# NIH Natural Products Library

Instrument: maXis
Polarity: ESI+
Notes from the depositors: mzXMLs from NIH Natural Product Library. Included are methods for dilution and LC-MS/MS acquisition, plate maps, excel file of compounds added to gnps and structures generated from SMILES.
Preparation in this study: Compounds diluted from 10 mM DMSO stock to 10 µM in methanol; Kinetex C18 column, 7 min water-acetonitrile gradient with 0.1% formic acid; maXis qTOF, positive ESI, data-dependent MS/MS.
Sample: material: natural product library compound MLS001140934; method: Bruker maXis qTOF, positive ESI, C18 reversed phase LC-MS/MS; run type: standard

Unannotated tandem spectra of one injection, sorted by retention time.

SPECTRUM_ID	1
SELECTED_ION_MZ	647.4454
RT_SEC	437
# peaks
99.038; 56
158.958; 56
177.058; 51
184.882; 65
189.160; 82
214.124; 53
223.108; 64
235.046; 44
236.060; 67
247.059; 44
265.181; 46
280.783; 51
292.128; 46
329.145; 44
333.187; 74
335.138; 69
335.219; 999
336.223; 179
337.104; 46
337.232; 58
338.224; 58
386.206; 47
418.293; 49
456.838; 51
495.311; 50
599.128; 49
602.490; 64
644.756; 46

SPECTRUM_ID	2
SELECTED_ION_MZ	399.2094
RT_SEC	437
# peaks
102.090; 583
111.080; 407
125.858; 345
128.954; 486
136.113; 787
153.055; 336
156.138; 292
178.119; 433
203.081; 327
205.191; 318
232.168; 133
241.207; 672
243.074; 300
244.087; 336
247.207; 433
275.892; 336
283.267; 424
300.143; 451
343.227; 292
357.153; 371
393.784; 97
399.210; 999

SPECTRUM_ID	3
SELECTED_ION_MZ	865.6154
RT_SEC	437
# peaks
169.816; 349
224.887; 372
284.823; 325
313.114; 318
313.184; 782
314.189; 318
318.054; 279
339.987; 333
343.128; 310
383.321; 310
389.267; 372
389.857; 349
420.181; 333
425.761; 271
525.822; 271
537.391; 263
546.151; 279
553.259; 960
553.396; 999
554.279; 356
554.353; 302
605.415; 302
621.406; 271
641.339; 333
661.265; 271
728.336; 325
781.515; 271
811.521; 372

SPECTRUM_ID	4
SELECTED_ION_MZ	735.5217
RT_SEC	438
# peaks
116.096; 193
121.046; 113
126.097; 113
171.014; 132
184.891; 142
203.123; 135
215.069; 126
253.071; 190
285.905; 119
295.136; 142
302.205; 151
313.177; 142
319.134; 148
332.131; 139
350.165; 161
357.153; 145
401.221; 168
416.282; 126
512.769; 151
523.310; 151
536.104; 116
543.582; 122
547.804; 168
554.743; 116
603.379; 132
733.505; 129
733.561; 142
735.530; 999

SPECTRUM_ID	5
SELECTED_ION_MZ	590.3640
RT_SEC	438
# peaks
106.951; 563
147.084; 602
155.064; 563
170.104; 628
184.890; 474
188.138; 679
189.125; 525
207.134; 602
234.153; 448
235.131; 999
265.184; 525
281.147; 589
302.134; 782
322.152; 589
344.117; 461
361.246; 512
388.835; 525
442.790; 628
443.205; 500
457.971; 755
468.207; 705
527.297; 512
545.970; 461
586.606; 589
587.353; 448
588.405; 679
588.840; 538
590.371; 487

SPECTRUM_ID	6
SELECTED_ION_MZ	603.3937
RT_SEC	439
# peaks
129.984; 458
185.895; 392
206.116; 458
223.142; 439
234.116; 495
237.128; 635
250.154; 373
285.970; 364
307.204; 476
308.210; 420
315.047; 373
328.056; 364
333.140; 467
334.144; 495
381.274; 570
410.290; 439
456.243; 383
488.320; 411
513.373; 373
521.404; 383
533.279; 579
543.387; 476
554.368; 420
561.401; 373
591.674; 570
600.884; 514
601.469; 467
603.393; 999

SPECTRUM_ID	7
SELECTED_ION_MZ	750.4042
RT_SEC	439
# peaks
209.129; 55
226.957; 52
243.938; 58
251.093; 47
315.061; 122
331.151; 77
332.150; 61
471.146; 61
487.181; 71
489.182; 52
505.187; 46
521.225; 53
523.237; 56
631.423; 116
653.317; 75
654.307; 56
655.312; 83
693.352; 303
694.354; 231
695.354; 155
696.350; 71
709.380; 999
710.385; 689
710.566; 61
711.382; 623
711.505; 45
712.380; 295
713.378; 64

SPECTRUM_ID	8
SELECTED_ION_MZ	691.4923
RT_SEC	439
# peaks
140.958; 94
145.966; 139
157.078; 91
167.068; 94
186.134; 109
236.917; 89
277.143; 86
277.166; 86
278.922; 109
341.813; 86
449.795; 104
463.211; 91
474.299; 86
516.996; 134
521.322; 91
548.693; 114
549.314; 111
553.403; 99
585.762; 134
605.414; 86
605.456; 101
607.429; 116
621.424; 81
641.263; 144
646.784; 106
672.573; 89
689.413; 129
691.497; 999

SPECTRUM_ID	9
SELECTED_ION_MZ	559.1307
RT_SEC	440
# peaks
121.035; 330
129.993; 433
153.095; 494
158.954; 247
184.885; 453
197.120; 453
212.955; 371
240.919; 330
271.863; 443
282.048; 433
282.272; 412
283.053; 474
297.919; 247
311.289; 412
316.193; 453
334.817; 268
339.862; 288
352.747; 381
367.343; 216
371.160; 412
393.239; 340
399.206; 340
446.286; 288
502.058; 505
515.305; 350
515.372; 309
557.437; 319
559.130; 999

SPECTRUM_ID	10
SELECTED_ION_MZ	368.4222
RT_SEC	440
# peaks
95.087; 234
96.918; 234
134.032; 255
145.090; 224
162.911; 57
171.006; 224
184.895; 291
277.156; 161
281.050; 239
317.738; 213
351.182; 52
368.423; 999

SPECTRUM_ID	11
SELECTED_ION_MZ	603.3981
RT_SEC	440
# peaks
133.084; 571
151.077; 406
218.927; 494
223.135; 450
224.958; 439
241.155; 472
250.144; 450
275.201; 483
321.249; 648
322.077; 373
325.217; 417
325.278; 395
337.232; 406
347.125; 560
370.202; 395
381.126; 417
389.294; 373
409.275; 494
409.322; 373
439.220; 373
462.257; 406
469.310; 527
493.247; 516
513.607; 417
521.396; 670
543.366; 428
544.393; 999
601.503; 461

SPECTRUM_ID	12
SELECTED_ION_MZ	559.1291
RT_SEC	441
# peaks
133.061; 716
159.052; 528
177.167; 603
184.889; 829
199.171; 773
219.101; 547
229.181; 697
246.109; 697
268.964; 735
284.820; 999
288.148; 584
305.849; 434
310.313; 565
315.167; 791
316.171; 584
337.148; 641
357.066; 754
402.813; 716
404.092; 528
443.221; 490
469.374; 547
471.330; 584
483.878; 905
542.427; 735
547.235; 471
555.352; 773
556.418; 547
557.606; 528

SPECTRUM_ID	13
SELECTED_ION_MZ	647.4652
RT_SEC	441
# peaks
139.064; 100
156.077; 137
191.023; 140
249.116; 100
251.130; 122
273.102; 110
286.131; 100
287.749; 149
291.102; 119
299.174; 119
302.828; 97
334.205; 152
369.153; 128
375.297; 134
386.233; 149
470.971; 143
505.269; 140
533.039; 104
544.403; 125
547.286; 100
561.438; 113
562.404; 165
578.434; 149
613.191; 131
618.352; 104
644.619; 131
645.481; 177
647.469; 999

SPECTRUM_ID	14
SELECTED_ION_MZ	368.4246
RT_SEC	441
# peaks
141.086; 258
142.938; 171
184.898; 214
212.853; 156
267.015; 161
268.980; 229
282.049; 180
288.300; 180
298.012; 122
303.119; 151
307.229; 268
309.269; 171
366.260; 229
368.422; 999

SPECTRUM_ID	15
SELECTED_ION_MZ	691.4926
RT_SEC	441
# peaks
127.846; 217
158.967; 206
165.136; 201
173.076; 233
175.143; 233
178.185; 223
243.947; 201
249.157; 190
250.906; 195
252.881; 261
284.813; 233
318.213; 266
332.849; 239
369.226; 190
371.232; 250
398.196; 201
436.289; 201
513.788; 201
547.398; 223
572.323; 195
596.140; 201
608.449; 201
629.417; 212
630.405; 250
671.819; 206
687.432; 217
689.527; 255
691.497; 999

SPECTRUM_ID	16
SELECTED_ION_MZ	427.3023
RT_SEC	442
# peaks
102.092; 646
134.128; 536
141.048; 378
151.971; 573
162.129; 402
174.002; 512
226.954; 512
279.028; 366
283.283; 573
309.287; 402
311.300; 305
312.322; 366
336.677; 402
337.199; 305
340.390; 390
345.393; 61
380.392; 536
424.484; 475
425.288; 171
425.329; 353
427.301; 999

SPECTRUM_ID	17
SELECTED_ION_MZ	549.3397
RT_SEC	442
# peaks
117.952; 338
157.967; 373
179.079; 317
198.080; 289
207.064; 450
225.075; 457
243.127; 267
248.143; 274
263.202; 317
265.084; 338
266.827; 289
276.160; 401
297.335; 359
313.184; 528
323.135; 281
325.084; 274
377.189; 352
378.220; 380
434.297; 302
437.215; 563
438.220; 317
445.395; 267
478.809; 352
489.316; 436
499.381; 324
527.466; 317
547.338; 289
549.342; 999

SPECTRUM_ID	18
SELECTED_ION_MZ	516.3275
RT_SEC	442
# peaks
97.026; 177
121.090; 185
132.071; 218
143.090; 189
146.099; 185
166.084; 177
173.082; 210
175.111; 354
206.116; 185
230.111; 246
244.084; 185
248.131; 379
251.112; 181
266.137; 274
284.924; 181
332.240; 189
344.188; 290
345.188; 266
371.221; 234
400.245; 185
405.228; 193
405.270; 205
456.305; 342
473.121; 173
476.291; 177
477.195; 218
512.598; 185
516.332; 999

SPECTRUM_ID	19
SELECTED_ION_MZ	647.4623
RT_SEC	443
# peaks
147.113; 240
158.962; 222
174.941; 327
189.160; 275
235.051; 368
242.922; 269
265.136; 280
266.171; 216
286.135; 257
291.112; 245
304.986; 275
347.177; 199
372.165; 269
375.170; 269
441.284; 216
441.310; 245
443.289; 240
463.195; 205
473.199; 199
475.234; 315
494.258; 222
561.412; 222
562.382; 327
587.406; 234
599.484; 228
603.374; 199
643.317; 199
647.468; 999

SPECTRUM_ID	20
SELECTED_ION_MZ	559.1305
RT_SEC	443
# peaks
141.093; 709
142.938; 387
156.981; 580
175.107; 355
184.892; 999
185.887; 403
195.055; 628
283.273; 500
297.779; 725
303.095; 532
310.766; 403
324.740; 419
330.410; 548
330.881; 483
340.813; 564
354.877; 886
356.217; 548
387.686; 613
417.208; 467
433.115; 580
436.314; 435
439.352; 419
473.342; 483
497.111; 371
541.403; 419
555.874; 500
557.480; 613
559.130; 677

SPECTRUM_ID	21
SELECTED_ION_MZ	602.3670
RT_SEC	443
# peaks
96.062; 266
134.069; 193
147.070; 214
150.132; 223
173.129; 201
190.166; 197
220.140; 261
226.852; 232
228.233; 274
228.998; 210
233.188; 206
245.127; 214
246.146; 716
256.125; 450
274.148; 592
275.143; 326
290.142; 223
292.154; 592
430.224; 287
431.225; 287
486.290; 197
518.350; 232
542.348; 291
542.399; 214
547.343; 197
548.027; 249
566.662; 197
602.375; 999

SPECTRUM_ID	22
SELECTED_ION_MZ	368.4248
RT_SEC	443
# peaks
95.050; 98
123.115; 135
166.199; 167
170.998; 171
177.806; 82
193.126; 118
222.087; 135
283.273; 94
284.299; 192
298.872; 139
309.151; 110
324.314; 167
344.968; 20
368.428; 999

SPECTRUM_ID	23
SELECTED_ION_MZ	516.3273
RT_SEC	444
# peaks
119.051; 150
121.064; 133
123.044; 166
142.945; 130
147.116; 133
150.061; 115
174.129; 212
175.112; 471
176.113; 188
192.138; 174
193.127; 190
202.122; 999
203.122; 135
220.133; 183
222.124; 142
230.119; 236
248.129; 626
249.138; 124
266.138; 332
288.121; 141
344.185; 161
344.241; 106
345.181; 225
346.191; 179
404.205; 137
456.313; 195
457.320; 181
516.329; 658

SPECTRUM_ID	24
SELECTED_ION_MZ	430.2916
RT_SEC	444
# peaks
116.988; 237
133.103; 251
158.967; 575
184.895; 316
184.995; 288
185.982; 65
190.002; 352
213.165; 259
219.054; 280
224.836; 266
240.203; 381
266.141; 309
275.129; 129
277.114; 201
290.179; 201
311.290; 661
315.132; 266
318.170; 798
319.397; 93
321.043; 165
375.220; 259
425.071; 165
427.274; 316
427.334; 560
428.002; 172
428.369; 439
428.735; 237
430.290; 999

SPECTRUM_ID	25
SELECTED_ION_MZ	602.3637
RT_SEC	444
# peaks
105.065; 314
117.085; 340
123.071; 327
129.989; 301
142.135; 340
147.082; 314
174.136; 320
187.129; 333
201.124; 653
228.135; 878
229.121; 391
246.150; 371
246.157; 544
256.135; 551
274.154; 301
275.152; 314
292.152; 628
292.180; 346
293.164; 295
370.198; 416
391.237; 288
430.234; 320
482.340; 320
490.241; 416
517.375; 704
542.342; 903
544.377; 307
602.365; 999

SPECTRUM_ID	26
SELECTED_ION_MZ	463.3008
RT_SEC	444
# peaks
115.978; 279
116.979; 259
209.087; 461
210.994; 346
236.997; 355
239.051; 259
239.097; 183
247.889; 423
262.753; 221
271.093; 432
289.258; 355
351.179; 403
353.181; 413
353.282; 106
373.076; 288
379.198; 115
388.184; 317
389.244; 317
461.034; 77
461.184; 183
461.316; 336
463.299; 999

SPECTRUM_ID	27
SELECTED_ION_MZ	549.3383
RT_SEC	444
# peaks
135.074; 468
148.105; 478
151.070; 468
179.070; 436
190.123; 446
205.086; 425
206.090; 468
217.127; 680
226.089; 712
251.216; 563
258.146; 903
265.058; 946
276.152; 446
295.075; 500
298.351; 436
313.206; 436
322.167; 489
377.195; 819
378.228; 999
379.128; 680
392.246; 500
413.283; 468
454.239; 542
485.242; 595
489.317; 903
547.357; 723
547.832; 595
549.344; 967

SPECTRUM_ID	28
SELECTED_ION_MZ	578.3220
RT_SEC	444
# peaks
119.083; 91
123.124; 91
135.117; 108
210.107; 110
219.137; 120
240.265; 107
261.067; 91
319.127; 146
345.377; 108
356.131; 220
357.135; 224
358.137; 125
370.145; 138
371.157; 86
395.715; 119
398.175; 129
427.215; 741
428.225; 256
429.233; 119
506.208; 84
506.252; 100
508.249; 158
508.255; 225
520.239; 101
521.275; 105
535.265; 83
537.710; 100
578.328; 999

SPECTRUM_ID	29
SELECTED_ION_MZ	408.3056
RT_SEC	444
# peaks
123.102; 438
131.090; 489
134.101; 367
148.112; 866
149.061; 601
150.091; 296
158.097; 479
161.128; 387
164.107; 449
167.109; 449
178.122; 418
179.120; 479
184.890; 367
194.113; 418
196.136; 438
204.103; 367
206.159; 398
208.118; 306
222.110; 387
222.182; 275
236.085; 530
248.162; 306
250.179; 999
266.167; 479
278.783; 336
302.122; 438
343.132; 428
371.145; 398

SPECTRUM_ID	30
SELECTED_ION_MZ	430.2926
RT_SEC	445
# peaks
135.119; 161
148.985; 253
160.201; 161
162.916; 201
168.000; 184
185.881; 190
223.909; 253
232.131; 190
237.137; 253
251.089; 264
288.037; 258
288.361; 258
292.302; 178
306.176; 190
311.294; 413
312.296; 454
318.163; 752
319.173; 235
320.946; 166
354.802; 184
357.134; 235
402.190; 247
415.190; 235
425.087; 155
427.341; 201
428.236; 287
428.329; 218
430.295; 999

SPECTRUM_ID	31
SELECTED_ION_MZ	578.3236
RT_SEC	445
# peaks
145.107; 95
157.098; 114
274.136; 107
287.868; 105
319.121; 116
343.123; 112
356.121; 245
356.179; 97
357.135; 417
358.137; 279
359.149; 131
372.169; 107
373.168; 116
412.181; 110
427.215; 429
428.211; 157
428.218; 172
473.709; 125
474.260; 101
506.239; 116
507.238; 120
508.258; 114
509.247; 148
534.264; 129
575.425; 122
575.895; 99
576.422; 127
578.326; 999

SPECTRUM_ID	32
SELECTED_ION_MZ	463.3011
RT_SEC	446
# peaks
156.203; 951
168.083; 541
203.035; 999
231.089; 803
297.723; 180
330.237; 377
333.122; 721
337.064; 131
351.193; 672
361.276; 524
372.219; 442
377.193; 590
422.244; 819
425.317; 475
453.810; 295
461.346; 557

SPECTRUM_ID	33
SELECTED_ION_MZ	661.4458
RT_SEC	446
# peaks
117.091; 487
123.115; 353
158.097; 378
238.110; 336
252.880; 361
289.992; 453
297.161; 479
316.193; 411
363.200; 327
431.285; 344
439.208; 353
447.316; 369
505.310; 361
542.316; 327
553.277; 344
554.485; 470
570.325; 319
572.923; 336
576.375; 369
577.367; 361
589.758; 378
604.425; 411
605.390; 403
621.420; 453
625.411; 353
657.922; 336
658.376; 319
661.453; 999

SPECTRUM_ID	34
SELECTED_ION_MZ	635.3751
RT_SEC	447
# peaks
141.048; 350
191.067; 337
205.085; 415
233.164; 350
243.947; 409
269.100; 409
274.139; 344
292.097; 331
311.865; 324
352.116; 396
371.232; 415
374.954; 324
395.229; 383
403.223; 487
460.277; 324
463.229; 908
464.241; 370
515.335; 584
551.237; 357
571.314; 337
572.381; 500
573.233; 331
575.357; 999
577.348; 415
632.418; 649
632.471; 331
633.423; 642
635.375; 973

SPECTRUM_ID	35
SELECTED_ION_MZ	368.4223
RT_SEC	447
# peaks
111.122; 189
114.127; 169
119.081; 160
124.957; 137
142.156; 205
150.137; 120
163.926; 16
165.041; 111
173.087; 59
184.896; 172
206.968; 182
214.984; 146
215.273; 189
237.082; 111
252.128; 91
282.269; 169
301.098; 107
307.162; 98
310.303; 85
313.325; 120
324.317; 120
325.332; 137
366.169; 39
368.423; 999

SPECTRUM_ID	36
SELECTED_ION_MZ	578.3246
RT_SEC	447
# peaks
123.118; 293
184.898; 253
201.868; 258
205.134; 253
247.128; 235
270.182; 344
297.088; 247
300.833; 304
301.214; 718
303.146; 241
320.860; 241
326.209; 264
343.116; 270
349.249; 241
356.127; 373
357.142; 316
358.143; 379
384.179; 241
418.950; 241
427.215; 310
438.345; 253
454.187; 241
487.321; 235
503.763; 258
524.257; 235
575.416; 276
576.388; 253
578.321; 999

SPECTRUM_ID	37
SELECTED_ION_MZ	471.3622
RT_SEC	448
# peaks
116.053; 79
120.067; 74
120.969; 77
125.098; 49
130.007; 72
132.985; 40
133.086; 81
161.067; 88
172.116; 151
209.844; 79
227.176; 59
255.025; 59
259.305; 99
279.707; 79
281.147; 65
284.823; 61
302.132; 67
306.131; 50
357.138; 43
365.324; 45
370.163; 70
373.999; 68
388.368; 43
404.220; 70
418.143; 41
468.258; 56
469.323; 61
471.366; 999

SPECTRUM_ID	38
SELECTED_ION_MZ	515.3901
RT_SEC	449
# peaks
136.086; 108
147.838; 67
149.080; 83
182.895; 97
224.872; 92
238.980; 110
252.887; 116
253.876; 156
265.025; 62
266.138; 137
284.823; 118
290.172; 83
308.779; 83
313.068; 100
372.157; 92
389.216; 102
400.264; 81
401.244; 89
408.787; 43
413.197; 94
430.331; 121
441.919; 81
457.212; 78
457.300; 78
470.250; 129
502.254; 54
513.427; 65
515.394; 999

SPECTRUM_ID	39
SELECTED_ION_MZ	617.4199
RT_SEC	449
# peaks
178.949; 560
203.098; 681
205.139; 833
218.086; 697
239.085; 726
250.169; 605
251.086; 545
309.301; 666
317.862; 575
375.914; 621
387.251; 530
396.288; 590
403.356; 590
404.977; 545
463.271; 666
465.291; 590
474.303; 787
477.346; 681
481.299; 787
485.276; 666
505.287; 545
527.438; 666
538.337; 530
571.433; 605
609.692; 893
615.342; 999
615.436; 666
615.495; 666

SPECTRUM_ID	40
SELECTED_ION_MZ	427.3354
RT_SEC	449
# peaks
149.092; 139
151.971; 135
177.000; 149
184.895; 177
198.083; 181
199.017; 149
220.133; 195
225.093; 237
274.159; 190
275.224; 135
280.153; 190
300.174; 88
309.283; 121
311.290; 177
312.202; 214
312.311; 144
314.694; 74
339.297; 186
353.203; 135
368.140; 149
386.257; 181
388.776; 153
389.204; 153
413.707; 205
424.381; 177
424.435; 121
425.095; 144
427.337; 999

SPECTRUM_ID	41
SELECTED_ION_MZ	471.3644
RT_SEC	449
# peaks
109.100; 84
116.053; 104
121.096; 75
128.146; 58
129.988; 84
131.005; 108
172.116; 137
184.889; 51
200.866; 53
204.086; 58
217.179; 80
226.115; 84
241.965; 53
264.255; 47
283.273; 55
306.124; 60
337.122; 62
351.727; 47
400.236; 77
414.857; 90
449.833; 62
464.116; 57
469.340; 71
471.367; 999

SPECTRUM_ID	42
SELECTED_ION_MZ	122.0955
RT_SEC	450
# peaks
106.059; 999
106.143; 333
107.072; 428
122.099; 561

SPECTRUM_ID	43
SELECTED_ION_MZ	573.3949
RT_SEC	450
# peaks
148.076; 250
184.889; 204
218.068; 245
226.945; 245
258.143; 168
269.882; 200
302.946; 204
305.163; 154
311.289; 173
319.119; 159
334.205; 204
337.122; 191
355.695; 254
358.143; 182
371.156; 159
380.155; 300
490.331; 154
500.227; 263
504.312; 213
518.699; 168
521.254; 173
532.244; 150
541.384; 168
546.244; 177
570.311; 232
570.344; 150
570.855; 259
573.395; 999

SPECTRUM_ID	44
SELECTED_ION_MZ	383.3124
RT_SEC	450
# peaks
116.871; 30
152.994; 331
184.889; 272
274.848; 195
283.112; 213
284.198; 242
305.285; 148
324.324; 443
343.128; 189
371.340; 65
381.266; 230
381.402; 148
383.314; 999

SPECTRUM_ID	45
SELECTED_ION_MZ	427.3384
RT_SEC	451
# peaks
145.088; 84
184.883; 67
202.942; 86
216.124; 65
226.945; 65
288.145; 67
292.053; 94
297.106; 21
300.909; 130
309.280; 54
311.296; 90
312.296; 71
359.681; 69
362.200; 52
371.167; 71
380.303; 54
397.224; 117
409.197; 77
418.697; 84
423.242; 46
424.472; 71
425.690; 27
427.341; 999

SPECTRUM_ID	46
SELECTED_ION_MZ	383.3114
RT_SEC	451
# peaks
96.956; 19
116.068; 166
137.130; 147
145.013; 162
154.957; 162
181.077; 147
240.836; 135
289.870; 66
352.205; 131
383.316; 999

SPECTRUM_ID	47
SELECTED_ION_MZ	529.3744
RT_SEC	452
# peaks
123.115; 157
128.956; 139
156.082; 160
157.073; 151
157.922; 99
159.110; 142
218.127; 80
226.957; 145
235.971; 123
279.910; 136
325.192; 117
328.113; 130
364.711; 77
384.226; 114
387.674; 148
445.298; 59
471.395; 111
476.464; 139
482.378; 120
483.370; 74
487.963; 117
503.115; 74
517.322; 166
524.782; 123
526.182; 105
526.365; 86
526.484; 83
529.371; 999

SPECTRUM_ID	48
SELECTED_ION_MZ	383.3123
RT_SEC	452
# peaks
121.103; 372
129.995; 425
140.979; 446
143.133; 414
155.942; 404
164.135; 308
203.132; 340
267.077; 414
267.100; 361
278.908; 340
288.151; 159
314.937; 340
319.340; 393
327.158; 340
338.381; 489
355.229; 351
383.314; 999

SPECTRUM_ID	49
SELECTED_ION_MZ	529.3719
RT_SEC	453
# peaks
123.113; 200
133.093; 178
140.149; 226
158.962; 204
186.892; 146
199.149; 182
227.197; 182
247.162; 138
262.178; 142
284.168; 182
286.131; 200
301.150; 173
303.226; 133
327.227; 169
342.262; 164
344.275; 142
346.795; 173
368.385; 138
371.156; 178
387.212; 204
420.083; 151
440.381; 191
444.043; 186
444.274; 164
479.292; 151
483.384; 258
526.538; 169
529.377; 999

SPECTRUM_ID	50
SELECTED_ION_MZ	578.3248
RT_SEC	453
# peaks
123.115; 432
139.118; 360
158.957; 333
184.892; 387
209.124; 522
228.107; 351
250.724; 387
269.146; 450
269.970; 396
305.115; 414
317.113; 360
319.108; 414
339.121; 342
344.127; 423
356.111; 531
357.142; 369
358.158; 378
370.140; 909
383.142; 387
399.190; 351
411.193; 333
432.352; 342
508.245; 612
534.265; 693
575.404; 432
576.317; 369
576.389; 792
578.323; 999

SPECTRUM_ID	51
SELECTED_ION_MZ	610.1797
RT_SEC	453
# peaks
129.986; 365
147.065; 452
148.064; 408
182.908; 408
184.884; 391
233.124; 417
239.098; 608
253.879; 434
259.132; 582
267.004; 669
281.046; 434
282.056; 999
286.008; 382
296.358; 374
308.136; 374
328.820; 382
355.068; 851
356.056; 634
357.076; 730
370.791; 400
371.094; 400
371.225; 365
400.987; 825
402.980; 400
435.304; 391
489.098; 513
498.727; 374
607.386; 513
